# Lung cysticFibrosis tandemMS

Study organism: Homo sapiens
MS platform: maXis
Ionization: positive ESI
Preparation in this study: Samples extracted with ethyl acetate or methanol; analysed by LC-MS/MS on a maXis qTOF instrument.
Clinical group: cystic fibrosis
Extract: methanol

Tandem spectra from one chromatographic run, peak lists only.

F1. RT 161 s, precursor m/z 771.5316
139.0720=0.101
158.1159=0.188
283.1471=0.165
366.2278=0.110
479.3103=0.191
527.3260=0.111
537.3552=0.129
550.3504=0.106
551.4042=0.140
573.4117=0.131
575.4219=0.143
577.3922=0.106
595.3891=1.000
596.3957=0.389
598.3568=0.133
613.4011=0.149
614.3760=0.228
614.4128=0.127

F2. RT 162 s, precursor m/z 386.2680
117.1268=0.495
141.9751=0.592
158.1164=1.000
159.1180=0.582
171.0726=0.534
195.1376=0.456
203.8963=0.554
253.1660=0.456
279.8882=0.651
296.7157=0.554
306.9531=0.437
331.0800=0.476
342.8241=0.534
345.2818=0.437
356.9572=0.495
368.3989=0.544
371.2109=0.602
383.2703=0.544

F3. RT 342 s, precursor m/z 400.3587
128.0543=0.840
129.0794=0.746
174.0967=0.693
200.9076=0.840
213.0535=0.707
228.0157=0.800
262.9190=0.707
299.1643=1.000
324.3777=0.920
327.9311=0.907
339.2181=0.733
341.2716=0.707
342.2683=0.720
357.2281=1.000
357.3334=0.787
359.9179=0.840
382.9046=0.893
386.8544=0.933

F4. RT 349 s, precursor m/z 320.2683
116.9310=0.870
147.0332=0.855
181.0984=0.783
185.1908=0.696
204.8863=0.609
218.9481=0.638
224.9588=0.565
236.8416=0.914
243.8924=0.855
251.0624=0.565
253.1377=0.623
254.9007=0.783
257.9144=1.000
258.1413=0.696
275.9252=0.696
288.7375=0.536
291.7371=0.652
318.2366=0.768

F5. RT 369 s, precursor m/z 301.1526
147.9128=0.779
149.9595=0.623
171.1016=0.637
183.0206=0.649
201.0771=0.598
207.1939=0.818
209.9436=0.584
213.0074=0.584
227.9529=0.623
245.0748=0.598
258.2566=0.805
275.9288=0.753
279.0573=0.623
279.9154=0.676
281.2517=0.584
282.2769=1.000
292.8394=0.637
299.1854=0.676

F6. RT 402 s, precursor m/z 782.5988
146.9813=0.206
184.0366=0.076
184.0735=1.000
185.0769=0.075
309.0694=0.062
366.8926=0.071
425.2044=0.071
472.8206=0.066
497.3609=0.060
519.2212=0.064
599.4998=0.096
624.8764=0.067
625.5082=0.058
652.9705=0.063
716.8807=0.062
748.6421=0.072
751.5026=0.060
779.2359=0.066

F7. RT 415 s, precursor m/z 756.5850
107.0363=0.136
183.8961=0.081
184.0719=1.000
297.2505=0.093
299.1297=0.100
325.9560=0.107
427.2000=0.083
526.8690=0.097
551.5021=0.084
576.8641=0.076
591.7090=0.074
595.9462=0.072
672.1111=0.079
677.8691=0.072
692.7799=0.081
695.5212=0.084
697.4849=0.072
737.3939=0.081

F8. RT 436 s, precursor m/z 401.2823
122.0941=0.464
148.9259=0.411
166.0544=0.482
237.1481=0.437
259.7133=0.402
283.2638=0.402
297.1550=0.607
311.3121=0.482
313.2105=0.437
314.2077=0.562
316.8369=0.429
317.3152=0.393
329.2009=0.437
330.8526=0.544
331.2181=0.544
343.2264=0.429
399.2083=1.000
399.2682=0.571

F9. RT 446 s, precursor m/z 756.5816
124.9980=0.065
146.9811=0.122
166.0597=0.080
184.0725=1.000
239.0578=0.065
330.2416=0.068
401.9435=0.083
435.7306=0.066
478.3300=0.069
577.7023=0.068
678.4461=0.076
681.8497=0.081
688.8914=0.076
697.4817=0.071
698.4816=0.091
736.4779=0.064
752.5186=0.065
753.5341=0.086

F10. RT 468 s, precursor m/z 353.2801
133.0967=0.540
139.8831=0.390
147.0625=0.530
168.0294=0.480
212.0708=0.480
229.0087=0.610
265.8801=0.450
285.9325=0.460
295.2791=0.430
297.8795=0.550
306.9472=0.400
309.2765=0.580
311.2143=0.560
338.3438=1.000
338.3899=0.510
340.7619=0.380
351.1747=0.420
351.2791=0.380

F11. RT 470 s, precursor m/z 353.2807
112.0313=0.572
182.1336=0.370
216.2602=0.521
229.0447=0.437
247.0941=0.387
258.7334=0.353
267.1596=0.445
295.0020=0.462
306.1597=0.345
311.0982=0.387
313.1649=0.403
320.6661=0.471
324.3210=0.395
331.3011=0.403
338.3448=1.000
350.2616=0.454
350.7570=0.546
351.3376=0.454

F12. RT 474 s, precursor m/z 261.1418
112.9893=0.662
160.1221=0.562
180.1227=0.750
186.9875=0.762
189.8632=0.450
196.9262=0.500
203.0963=0.812
207.8502=0.562
209.0940=0.512
217.2647=0.838
219.9326=0.512
221.9909=0.812
259.0805=1.000
259.1113=0.537
259.1525=0.725
259.2838=0.713

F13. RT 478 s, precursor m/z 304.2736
121.0979=0.855
132.0791=0.753
140.9434=0.652
158.9734=0.580
183.0041=0.652
200.8679=0.652
208.8836=0.739
216.0432=0.811
218.9272=1.000
220.2125=0.667
240.2366=0.565
250.1267=0.782
255.1355=0.768
265.1497=0.681
275.0399=0.652
280.8708=0.724
296.3250=0.898
302.1445=0.898

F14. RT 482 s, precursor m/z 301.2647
115.1523=0.118
158.0969=0.113
170.0154=0.125
171.0651=0.118
175.0668=0.175
177.1101=0.156
179.8904=0.123
181.1788=0.125
182.1361=0.111
193.7729=0.123
223.8562=0.118
242.8404=0.130
244.2530=0.125
282.2794=1.000
283.2845=0.274
284.2824=0.113
287.0262=0.116
299.1920=0.175

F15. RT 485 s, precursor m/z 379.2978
123.1206=0.964
149.1371=0.857
156.0349=0.732
158.1119=0.697
174.9852=0.768
179.7997=0.911
203.1076=0.732
218.8334=0.803
223.0295=0.946
226.9536=0.946
247.8042=0.768
253.0746=0.697
307.1034=1.000
311.1540=0.697
312.0284=0.750
334.1646=0.803
358.1992=0.714
363.3383=0.714

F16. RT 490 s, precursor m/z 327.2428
141.9542=0.340
178.1365=0.270
193.1175=0.270
230.9063=0.255
248.0991=0.298
273.7555=0.362
285.2801=0.277
292.1932=0.298
325.2031=0.270
325.2769=1.000
325.3163=0.411

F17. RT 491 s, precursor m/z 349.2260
135.1148=0.404
164.1551=0.596
167.8333=0.423
184.0719=0.510
192.1647=0.433
235.8327=0.644
250.0142=0.519
279.0840=0.413
285.2598=0.471
288.2396=1.000
292.2543=0.413
305.2408=0.635
307.2588=0.356
314.2749=0.337
328.0398=0.356
328.2092=0.423
347.1261=0.529
347.2670=0.385

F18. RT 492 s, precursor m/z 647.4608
197.0800=0.041
200.9587=0.056
213.2137=0.045
264.2636=0.042
265.0695=0.046
279.0308=0.046
317.0390=0.050
341.3127=0.044
342.8913=0.051
343.1936=1.000
344.1974=0.271
347.1893=0.102
358.9492=0.046
361.2042=0.225
362.1960=0.056
366.1580=0.050
476.1624=0.044
647.4525=0.050

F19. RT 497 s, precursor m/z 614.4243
164.9998=0.087
179.0163=0.088
223.0384=0.082
237.0561=0.119
277.0906=0.124
278.0952=0.114
282.0963=0.086
291.0986=0.122
295.0966=0.108
309.1219=0.083
330.1340=0.086
333.1457=0.095
334.1566=1.000
335.1655=0.323
336.1694=0.175
337.1682=0.138
352.1689=0.206
612.3631=0.084

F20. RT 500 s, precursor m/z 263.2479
95.0915=0.096
110.1003=0.056
163.1481=0.169
165.1788=0.096
175.1485=0.053
175.9842=0.068
177.1182=0.056
177.1659=0.056
189.1594=0.060
226.8939=0.059
240.8728=0.086
242.8654=0.069
245.2227=0.123
261.0974=0.083
261.1298=1.000

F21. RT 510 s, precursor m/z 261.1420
128.9025=0.966
137.9486=0.950
194.0449=0.831
199.9196=0.644
208.1375=1.000
219.9005=0.593
221.1325=0.729
259.0749=0.882

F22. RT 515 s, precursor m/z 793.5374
146.9793=0.077
177.1051=0.056
181.0265=0.060
184.0734=1.000
185.0785=0.111
194.9964=0.055
338.2726=0.058
339.2872=0.062
434.2367=0.061
469.2504=0.052
599.5082=0.057
626.4995=0.052
634.0614=0.060
651.1171=0.072
662.4307=0.052
709.0515=0.052
727.4475=0.099
789.6403=0.062

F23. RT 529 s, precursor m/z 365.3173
155.9753=0.257
163.1446=0.257
165.0100=0.320
184.0663=0.243
185.8873=0.271
215.8623=0.285
280.2182=0.257
282.9022=0.305
297.1618=0.299
339.8144=0.264
342.2686=0.493
349.3421=0.285
362.1902=0.278
362.4023=0.313
362.6901=0.410
363.1593=1.000
363.1942=0.292
363.2966=0.368

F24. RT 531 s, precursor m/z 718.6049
167.0404=0.101
184.0731=1.000
185.0726=0.213
186.0840=0.087
237.2156=0.075
301.2141=0.112
365.3019=0.074
378.2943=0.080
381.2564=0.077
399.2713=0.074
440.3480=0.074
442.2938=0.072
506.3553=0.072
589.4525=0.075
647.3961=0.086
705.4641=0.072
714.4705=0.072
715.5504=0.091

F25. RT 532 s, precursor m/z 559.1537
224.0619=0.140
227.0647=0.084
268.9904=0.092
281.1917=0.100
287.9980=0.090
297.0913=0.089
299.0788=0.087
301.2092=1.000
301.2883=0.184
302.2105=0.603
303.1801=0.092
356.0836=0.084
357.0736=0.090
371.0966=0.162
372.1021=0.092
373.0968=0.200
374.1014=0.090
430.3029=0.108

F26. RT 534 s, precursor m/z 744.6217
95.0894=0.092
103.9023=0.078
120.9821=0.076
121.1024=0.076
124.9963=0.076
167.8846=0.114
184.0726=1.000
185.0775=0.078
265.9639=0.081
313.2701=0.114
337.2739=0.083
363.1903=0.089
404.3555=0.075
504.3466=0.079
510.3828=0.075
539.0774=0.076
740.5541=0.079
742.4308=0.084

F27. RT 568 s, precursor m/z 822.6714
125.0004=0.090
146.9788=0.078
184.0728=1.000
185.0781=0.049
237.8930=0.049
337.2729=0.077
339.2870=0.070
398.1467=0.047
483.1856=0.049
502.3248=0.049
516.2651=0.049
536.4063=0.048
756.5646=0.055
772.7628=0.049
818.5966=0.062
819.5173=0.064
820.5334=0.054
820.6206=0.172

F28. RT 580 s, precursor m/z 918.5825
442.1115=0.510
468.3499=0.490
487.3715=0.558
512.8584=0.461
578.5151=0.471
599.4833=1.000
601.4808=0.471
622.7652=0.461
625.4988=0.481
681.4702=0.471
681.5065=0.548
782.5334=0.760
783.5493=0.510
792.6223=0.615
845.6029=0.500
873.2591=0.490
915.6005=0.500
916.5834=0.519

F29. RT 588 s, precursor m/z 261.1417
101.0567=0.472
129.0809=0.408
143.0157=0.408
149.0110=0.334
172.0894=0.630
174.9064=0.380
224.9085=0.509
252.2684=0.528
259.0800=0.565
259.1232=1.000
259.1528=0.408

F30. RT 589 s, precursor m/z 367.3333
109.0985=0.577
155.1814=0.402
179.2056=0.670
229.1953=0.495
231.2026=0.433
245.2214=0.485
269.2188=0.536
319.3458=0.660
326.1832=1.000
360.8134=0.474
365.1334=0.340
365.1956=0.464

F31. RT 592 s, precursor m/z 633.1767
162.2109=0.559
226.9478=0.785
256.0586=0.569
266.2953=0.559
279.1072=0.559
301.0915=0.579
347.1817=0.667
356.0828=0.579
358.0640=0.589
362.9330=1.000
371.0945=0.627
372.1077=0.804
373.0941=0.726
432.9151=0.618
450.1121=0.589
615.5920=0.627
630.4894=0.569
631.2813=0.647

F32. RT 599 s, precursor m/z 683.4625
309.1640=0.846
363.2816=0.677
369.0567=0.692
375.9489=1.000
378.9018=0.739
400.8867=0.739
423.1682=0.723
491.9806=0.692
515.2308=0.677
550.7529=0.708
561.7606=0.923
586.0374=0.739
597.3414=0.661
613.3232=0.739
614.3543=0.846
672.8242=0.661
679.4272=0.769
681.3912=0.661

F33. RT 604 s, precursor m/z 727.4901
118.0849=0.189
133.1034=0.220
137.1364=0.189
184.0286=0.196
184.0757=0.633
278.9874=0.199
284.3195=0.224
361.2733=1.000
364.2531=0.479
364.3061=0.189
373.1844=0.178
463.2530=0.182
484.3192=0.199
583.5101=0.220
591.0472=0.185
657.3757=0.301
692.4355=0.196
723.5049=0.213

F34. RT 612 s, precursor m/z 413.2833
129.9842=0.388
171.0027=0.405
172.0397=0.405
173.0589=0.413
193.0094=0.446
217.1093=0.644
231.0874=0.372
240.1014=0.388
248.1113=0.488
267.3220=0.397
271.1052=0.488
289.1266=0.372
301.1411=1.000
311.1506=0.388
323.3218=0.380
340.2400=0.388
357.2209=0.603
391.9427=0.372

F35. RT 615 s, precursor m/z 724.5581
184.0720=0.079
186.0755=0.076
203.1758=0.073
361.2727=0.129
364.2608=0.073
365.2662=0.060
399.0726=0.094
433.1153=0.087
627.1695=0.056
667.1967=0.195
668.1950=0.063
669.2007=0.078
683.2310=1.000
684.2340=0.324
685.2285=0.548
686.2316=0.133
687.2308=0.059
722.5046=0.080

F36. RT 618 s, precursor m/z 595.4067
109.0963=0.500
169.0959=0.641
186.0936=0.500
229.0987=0.500
255.0598=0.489
272.1807=0.652
275.9155=0.555
460.0555=0.435
505.2006=0.457
506.2565=0.533
507.3582=0.565
517.3824=0.533
525.2899=1.000
529.8102=0.446
560.3421=0.500
575.4133=0.467
577.9119=0.489
593.3177=0.522

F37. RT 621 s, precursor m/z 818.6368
110.8635=0.114
120.9642=0.104
146.9797=0.243
184.0730=1.000
195.0120=0.194
200.9783=0.112
339.2886=0.170
340.2964=0.110
361.2680=0.170
459.2592=0.110
459.8679=0.127
481.2273=0.222
604.5356=0.106
759.5340=0.162
814.6217=0.127
815.5142=0.341
815.6282=0.194
816.5142=0.291

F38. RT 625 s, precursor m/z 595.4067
197.9772=0.588
235.0477=0.461
239.9624=0.451
337.1312=0.451
354.2263=0.490
401.9505=0.500
441.3037=0.520
459.8972=0.569
488.8959=0.530
525.2781=1.000
526.3156=0.608
548.2851=0.510
579.4811=0.461
592.6050=0.480
593.1863=0.578
593.2928=0.628
593.3497=0.549
593.3823=0.774

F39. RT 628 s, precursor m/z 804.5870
146.9810=1.000
161.1347=0.262
184.0733=0.768
246.7906=0.288
265.9608=0.455
568.2581=0.271
603.5351=0.712
621.4712=0.266
622.4768=0.296
625.5189=0.451
652.5386=0.283
740.5488=0.850
740.5824=0.369
741.5640=0.335
750.5214=0.301
766.5614=0.386
770.5667=0.326
787.6501=0.275

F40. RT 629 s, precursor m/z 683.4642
123.1185=0.735
133.0919=0.554
146.0363=0.530
166.0544=0.566
233.1546=0.542
278.9011=0.566
295.2376=0.662
323.8910=0.530
340.9266=0.626
351.1518=0.590
413.0512=0.554
448.9477=0.542
511.9575=0.626
548.2625=0.687
560.9875=0.518
613.3509=0.578
617.5225=0.626
681.3834=1.000

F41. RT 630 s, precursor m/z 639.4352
166.1339=0.818
172.0294=0.939
173.0826=0.697
184.1070=0.864
200.9502=0.727
226.9490=0.984
289.7361=0.772
297.2272=0.878
366.7482=1.000
554.3307=0.848
569.3321=0.818
570.3187=0.757
573.8733=0.848
594.8116=0.984
603.4308=0.970
617.4988=0.727
623.2717=0.909
637.3864=0.727

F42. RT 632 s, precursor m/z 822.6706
146.9798=0.237
184.0735=1.000
185.0744=0.131
239.2398=0.089
339.2839=0.114
361.2743=0.095
379.2191=0.079
430.9174=0.080
481.2483=0.107
492.2494=0.078
622.5023=0.117
756.5536=0.087
804.5479=0.092
805.5524=0.149
808.5781=0.123
810.5849=0.079
819.5128=0.111
819.6036=0.135

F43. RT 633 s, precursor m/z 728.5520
111.1139=0.469
128.0047=0.531
143.9567=0.531
146.9824=0.814
158.9684=0.504
184.0763=0.788
227.1841=0.557
361.2652=0.841
362.9283=0.469
399.0041=0.496
441.2408=0.487
472.2708=0.513
523.4771=1.000
538.6611=0.575
591.5117=0.584
669.4368=0.761
680.6327=0.584
726.2104=0.487

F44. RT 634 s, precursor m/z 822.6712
146.9818=0.217
168.1810=0.067
184.0727=1.000
185.0751=0.093
277.1590=0.070
340.2932=0.087
361.2664=0.087
573.4907=0.093
584.4818=0.071
804.5441=0.132
805.5571=0.078
817.3859=0.067
818.6003=0.079
819.4930=0.113
819.5312=0.112
819.6003=0.168
820.5159=0.109
820.6094=0.116

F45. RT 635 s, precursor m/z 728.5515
95.0870=0.435
112.9003=0.397
137.1315=0.435
146.9817=1.000
184.0746=0.855
239.2324=0.397
243.8269=0.397
264.7224=0.389
403.2675=0.473
404.9192=0.420
523.4697=0.672
523.8046=0.450
545.4536=0.573
556.8869=0.412
669.4447=0.779
670.4321=0.450
725.4055=0.412
726.5569=0.534

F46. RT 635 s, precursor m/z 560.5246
117.1203=0.700
237.1109=0.600
357.2316=0.743
411.2813=0.629
441.1279=0.771
471.1947=0.671
471.2336=1.000
475.1718=0.743
478.3342=0.743
500.1549=0.786
515.3192=0.814
524.2919=0.614
529.3102=0.743
530.1619=0.600
554.1654=0.657
557.3338=0.614
557.3998=0.743
558.3414=0.657

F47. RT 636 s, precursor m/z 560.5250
133.0825=0.578
140.0686=0.446
179.0294=0.470
216.9214=0.494
226.9503=1.000
284.9030=0.590
333.2774=0.506
426.0330=0.518
427.2658=0.554
452.7022=0.554
476.1439=0.470
486.8436=0.458
517.3047=0.506
557.3080=0.602
557.4196=0.518
557.5098=0.482
558.3412=0.518
558.8494=0.554

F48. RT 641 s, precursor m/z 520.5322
139.8568=0.075
141.1255=0.084
179.0720=0.084
184.0742=0.087
229.0261=0.078
256.2728=0.101
264.2674=1.000
265.2690=0.341
270.9870=0.081
282.2762=0.128
326.7324=0.075
417.2338=0.085
471.0870=0.076
485.8083=0.078
497.3072=0.075
502.4950=0.256
517.3488=0.081
518.3674=0.090

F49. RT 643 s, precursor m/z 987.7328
265.9616=0.043
345.1303=0.053
441.2960=1.000
441.4407=0.052
442.3003=0.158
446.8964=0.041
447.9106=0.042
453.2887=0.061
455.2718=0.117
457.2571=0.136
560.5007=0.107
569.3785=0.362
570.3839=0.209
571.3860=0.081
571.4297=0.042
572.4003=0.068
782.5634=0.041
984.5821=0.048

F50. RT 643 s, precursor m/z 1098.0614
146.9861=0.068
409.7456=0.065
559.7668=0.068
560.5004=1.000
561.4999=0.355
561.6465=0.061
562.5040=0.113
562.6182=0.061
566.8906=0.060
728.5192=0.075
734.4957=0.060
759.5420=0.062
770.5566=0.081
776.4995=0.067
818.5921=0.128
820.6168=0.061
834.5807=0.099
835.6134=0.069

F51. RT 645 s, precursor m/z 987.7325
253.0430=0.049
266.2366=0.049
347.1369=0.045
402.9326=0.045
441.2965=1.000
442.2990=0.264
443.3048=0.076
453.2527=0.046
455.2377=0.054
455.2773=0.065
455.3141=0.071
560.4966=0.066
560.5571=0.051
569.3793=0.512
570.3827=0.221
571.3860=0.089
587.4058=0.046
723.4910=0.046

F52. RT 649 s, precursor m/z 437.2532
149.0206=0.848
175.0327=1.000
184.8852=0.651
195.0852=0.682
198.9977=0.727
239.1468=0.743
251.2708=0.818
264.1406=0.909
271.1512=0.561
285.0916=0.879
301.9827=0.818
315.1536=0.773
369.2211=0.727
391.2460=0.743
434.2364=0.803
435.2195=0.667

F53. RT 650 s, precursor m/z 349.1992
146.0507=0.458
228.1451=0.562
241.0240=0.489
245.2491=0.406
279.1370=0.386
296.3017=0.417
335.7085=0.396
338.8433=0.562
347.1331=0.427
347.1592=1.000

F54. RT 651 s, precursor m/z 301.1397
152.1013=0.725
185.1233=0.594
185.9064=0.725
199.0818=0.870
256.1062=0.855
257.9242=0.768
282.2869=0.696
283.1703=0.391
284.1685=0.710
299.1104=0.551
299.1809=1.000

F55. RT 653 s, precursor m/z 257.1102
143.9402=1.000
167.0892=0.658
171.1041=0.539
171.1562=0.737
172.1049=0.539
187.0637=0.500
189.0444=0.776
203.8796=0.460
239.1523=0.671
240.1817=0.539
255.1137=0.566

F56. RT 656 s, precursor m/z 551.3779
156.0797=0.781
267.1789=0.490
286.0666=0.542
296.1887=0.604
310.1267=0.521
331.1711=0.500
381.1474=0.490
398.0397=0.490
435.1986=0.469
449.1247=0.500
463.2915=0.604
474.8865=0.479
477.7653=0.615
481.2599=1.000
483.2558=0.635
548.8682=0.552
549.3344=0.510
549.8474=0.510

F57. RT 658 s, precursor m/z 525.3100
155.1294=0.667
184.8935=0.576
188.0912=0.596
226.9480=0.505
301.9518=0.465
327.2081=0.485
352.1259=0.576
363.1720=0.556
381.3343=0.940
454.1820=0.515
455.2426=0.566
458.3380=0.505
461.3585=0.576
490.2881=0.627
522.3067=0.566
522.5938=0.536
523.2548=0.525
523.2979=1.000

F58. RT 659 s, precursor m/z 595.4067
139.0770=0.375
173.0799=0.558
230.1117=0.425
252.2620=0.483
310.3055=0.508
320.8619=0.417
337.1390=0.408
347.2372=0.375
362.9481=0.458
374.6772=0.383
433.2503=0.458
436.5362=0.392
469.2415=0.375
509.2603=0.475
525.2880=1.000
526.3176=0.400
558.8317=0.475
593.4268=0.567

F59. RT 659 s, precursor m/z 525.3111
129.9843=0.632
133.0851=0.671
158.9763=0.802
165.1660=0.724
186.8843=0.605
199.0567=0.737
265.9674=0.632
317.9286=0.605
319.6763=1.000
325.1562=0.724
332.1794=0.816
380.1888=0.697
425.2293=0.776
455.3145=0.855
497.3036=0.684
518.3289=0.618
522.5981=0.632
523.3364=0.658

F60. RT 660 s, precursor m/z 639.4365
163.0734=0.682
164.0759=0.726
200.9613=0.582
283.2704=0.516
301.2258=0.538
308.8911=0.538
430.9197=0.550
527.8062=0.615
567.3098=0.670
569.3381=1.000
596.3162=0.582
603.5427=0.528
618.3835=0.637
623.5642=0.538
636.3671=0.593
637.3453=0.538
637.3901=0.538
637.4609=0.736

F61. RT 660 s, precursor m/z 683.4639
121.0696=0.307
122.0963=0.231
184.0798=0.222
186.0854=0.218
222.1450=0.213
250.0831=0.245
257.0972=0.280
263.1164=0.227
362.9288=0.218
458.0222=0.276
475.3287=0.231
481.0365=0.218
530.0115=0.236
617.4982=1.000
618.5098=0.507
619.5210=0.436
630.3339=0.276
680.4744=0.218

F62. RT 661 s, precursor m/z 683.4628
148.0023=0.261
151.1483=0.220
171.0651=0.269
183.0959=0.253
191.1785=0.208
263.0875=0.204
268.2954=0.253
289.8578=0.208
391.2222=0.245
463.3000=0.208
597.3175=0.208
617.5062=1.000
618.2847=0.241
618.5132=0.220
619.4032=0.253
637.0701=0.261
680.3275=0.208
681.5086=0.216

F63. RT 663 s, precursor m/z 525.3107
184.8866=0.521
271.2788=0.436
274.1272=0.462
298.3462=0.393
325.0627=0.436
327.1982=0.428
335.2055=0.487
341.1801=0.393
378.0657=0.393
419.2239=0.436
455.3114=1.000
456.3038=0.513
463.2829=0.564
487.8105=0.436
489.6665=0.436
492.2850=0.487
522.5855=0.743
523.2379=0.402

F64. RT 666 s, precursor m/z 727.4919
146.9788=0.162
149.1348=0.087
184.0476=0.106
184.0725=1.000
226.9582=0.123
239.2515=0.103
243.1259=0.109
311.2593=0.082
312.2607=0.096
411.2459=0.083
441.2467=0.082
509.7274=0.083
545.4418=0.122
592.5159=0.103
658.3812=0.127
709.4380=0.101
723.5944=0.117
725.7885=0.087

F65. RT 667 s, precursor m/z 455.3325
129.9864=0.545
149.1274=0.557
175.0127=0.534
178.9390=0.591
187.0963=0.636
189.0826=0.670
228.7765=0.568
231.0807=0.704
289.0893=0.534
316.1536=0.557
349.7029=0.557
367.3653=0.636
370.3341=0.659
419.2482=0.784
438.2459=0.659
450.2002=0.761
453.2505=1.000
453.7827=0.727

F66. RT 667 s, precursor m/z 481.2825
122.0919=0.224
127.1487=0.210
248.1300=0.273
276.9341=0.215
290.1835=0.215
295.1691=0.249
300.9048=0.215
311.1785=0.263
315.1498=0.224
338.1623=0.322
411.2980=0.229
420.2346=0.268
434.3366=0.234
439.1247=0.234
441.2936=1.000
441.9019=0.254
442.2980=0.371
443.3040=0.224

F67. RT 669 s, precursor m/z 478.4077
127.1465=0.523
133.0875=0.636
167.0377=0.579
179.0642=0.716
183.0906=0.546
281.0648=0.523
321.2040=0.557
377.1881=0.671
395.1434=0.671
429.3663=0.557
433.3308=1.000
437.9504=0.534
441.2457=0.579
441.2993=0.943
442.7849=0.920
459.2792=0.773
465.2548=0.603
475.2705=0.546

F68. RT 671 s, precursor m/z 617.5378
127.1465=0.379
165.0914=0.379
199.1296=0.419
217.0977=0.363
280.9382=0.427
310.3091=0.403
318.1415=0.395
319.7795=0.419
342.3682=0.371
347.9048=0.419
405.1764=0.443
490.1346=0.371
553.1274=0.427
602.5855=0.403
614.3397=1.000
615.3342=0.443
615.4343=0.742
615.8930=0.556

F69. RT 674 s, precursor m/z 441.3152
107.9668=0.413
147.0648=0.493
188.0666=0.384
197.9775=0.406
219.0073=0.456
254.9234=0.435
261.1294=0.399
272.2105=0.377
275.1100=0.384
280.2418=0.399
371.2271=0.435
397.2901=0.384
406.2304=0.377
407.0448=0.427
438.2304=1.000
438.2630=0.884
439.2272=0.659
439.3451=0.790

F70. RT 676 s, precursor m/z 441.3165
117.8902=0.838
121.8874=0.676
218.1038=0.622
275.1159=0.622
285.7431=0.622
293.1044=0.567
302.1031=0.662
308.8871=0.622
315.1544=0.797
316.1108=0.608
342.2239=0.676
377.4658=0.770
395.1665=0.662
401.2206=0.905
404.1990=0.811
438.2325=0.824
439.2366=0.648
439.3315=1.000

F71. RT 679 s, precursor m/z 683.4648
106.0689=0.109
217.1059=0.101
237.2118=0.109
289.9316=0.130
302.2101=0.130
303.1377=0.113
313.2766=0.245
399.7155=0.121
609.2440=0.115
612.4400=0.101
613.3472=0.210
616.1579=0.111
617.2080=0.142
617.5084=1.000
618.5103=0.424
619.5234=0.167
681.4071=0.185
681.8265=0.130

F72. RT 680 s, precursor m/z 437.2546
149.0202=1.000
149.0955=0.593
209.0964=0.637
285.1413=0.550
285.1984=0.561
298.3489=0.472
299.9421=0.517
318.8898=0.495
322.8812=0.528
372.2118=0.538
377.8986=0.692
381.1387=0.550
388.8050=0.483
388.8521=0.462
391.2607=0.472
394.9606=0.472
435.1478=0.472
435.2833=0.714

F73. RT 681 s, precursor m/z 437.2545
155.1042=0.655
167.0298=0.667
173.1215=0.555
231.0932=0.593
255.1325=0.519
285.0710=0.642
298.3734=0.568
304.9732=0.531
328.2337=0.803
349.2009=0.580
375.3238=0.494
390.1482=0.691
417.2235=0.580
419.4393=0.679
434.2647=1.000
434.9532=0.543
435.2145=0.889
435.3018=0.543

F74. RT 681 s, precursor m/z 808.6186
146.9794=0.186
147.9852=0.081
184.0727=1.000
187.0526=0.086
206.0554=0.091
209.0391=0.127
226.9489=0.117
239.2480=0.093
371.1651=0.079
522.3625=0.081
537.5906=0.086
559.5096=0.106
603.5294=0.131
605.8950=0.123
625.5004=0.109
741.5444=0.131
742.5771=0.312
804.4646=0.119
